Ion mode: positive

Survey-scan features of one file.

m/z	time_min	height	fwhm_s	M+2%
651.651	16.92	3.2e1	9	-
601.533	16.92	3.1e1	9	-
523.479	16.92	3.0e1	6	-
770.821	16.92	2.8e1	6	-
702.657	16.92	2.8e1	3	-
103.958	16.92	1.8e1	4	-
136.018	16.92	1.5e1	4	-
630.578	16.93	5.8e1	6	-
565.535	16.93	4.8e1	19	-
520.472	16.93	4.3e1	5	-
469.919	16.93	3.2e1	9	-
544.467	16.93	3.1e1	14	-
129.986	16.93	3.0e1	20	-
629.556	16.93	2.8e1	5	-
545.463	16.93	2.4e1	9	-
509.468	16.93	2.3e1	7	-
504.442	16.93	1.8e1	5	-
385.290	16.93	1.6e1	3	-
548.512	16.94	6.1e1	5	-
534.482	16.94	4.9e1	6	-
326.868	16.94	2.0e1	5	-
447.901	16.94	1.8e1	10	-
646.603	16.95	6.4e1	9	-
602.546	16.95	5.9e1	4	-
656.599	16.95	4.2e1	7	-
508.471	16.95	3.9e1	3	-
525.510	16.95	2.9e1	4	-
556.565	16.95	2.9e1	4	-
399.299	16.95	2.7e1	11	-
612.536	16.95	2.6e1	4	-
809.822	16.95	1.6e1	4	-
741.840	16.95	1.4e1	3	-
727.678	16.95	1.4e1	2	-
554.554	16.95	6.2e1	9	-
686.636	16.95	3.6e1	9	-
572.494	16.95	3.2e1	4	-
640.567	16.95	3.1e1	5	-
611.618	16.95	2.8e1	7	-
659.602	16.95	2.8e1	5	-
537.907	16.95	2.6e1	7	-
507.464	16.95	1.7e1	6	-
510.493	16.96	4.7e1	14	-
498.895	16.96	4.3e1	7	-
600.534	16.96	4.1e1	3	-
598.602	16.96	3.8e1	3	-
535.485	16.96	3.1e1	5	-
494.457	16.96	3.0e1	7	-
523.490	16.96	2.8e1	5	-
558.480	16.96	2.6e1	4	-
615.545	16.96	2.3e1	5	-
906.793	16.96	2.2e1	6	-
560.504	16.97	5.4e1	8	-
567.552	16.97	5.0e1	7	-
157.080	16.98	7.0e1	38	-
647.616	16.98	3.2e1	5	-
706.716	16.98	2.7e1	5	-
499.376	16.98	1.4e1	3	-
660.623	16.99	6.0e1	9	-
957.539	16.99	6.0e1	3	-
587.525	16.99	2.6e1	8	-
685.613	16.99	2.2e1	4	-
638.636	17.00	5.5e1	4	-
728.682	17.00	2.8e1	2	-
579.555	17.01	5.1e1	14	-
539.530	17.01	4.3e1	4	-
566.880	17.01	3.7e1	5	-
616.570	17.01	6.2e1	8	-
360.316	17.01	5.8e1	4	-
509.480	17.01	2.5e1	3	-
685.424	17.02	4.7e1	4	-
338.773	17.02	4.2e1	3	-
698.629	17.02	3.7e1	4	-
532.473	17.02	3.5e1	5	-
1066.531	17.02	2.2e1	5	-
583.476	17.02	1.6e1	8	-
575.512	17.03	4.1e1	7	-
554.417	17.03	1.6e1	4	-
501.385	17.03	1.4e1	5	-
646.616	17.04	7.1e1	6	-
115.084	17.04	6.5e1	68	-
548.505	17.04	6.4e1	8	-
607.583	17.04	6.0e1	5	-
526.524	17.04	5.9e1	6	-
621.591	17.04	5.2e1	4	-
680.676	17.04	4.2e1	9	-
597.595	17.04	3.8e1	6	-
649.637	17.04	3.8e1	6	-
603.553	17.04	3.7e1	3	-
740.699	17.04	2.4e1	6	-
313.229	17.04	2.1e1	4	-
894.470	17.05	5.3e1	8	-
393.292	17.05	4.9e1	4	-
665.660	17.05	3.4e1	4	-
673.610	17.05	3.2e1	5	-
1095.510	17.05	2.7e1	7	-
519.459	17.05	2.2e1	12	-
385.284	17.05	2.0e1	4	-
543.447	17.05	1.9e1	5	-
643.570	17.06	2.9e1	4	-
689.641	17.06	2.8e1	4	-
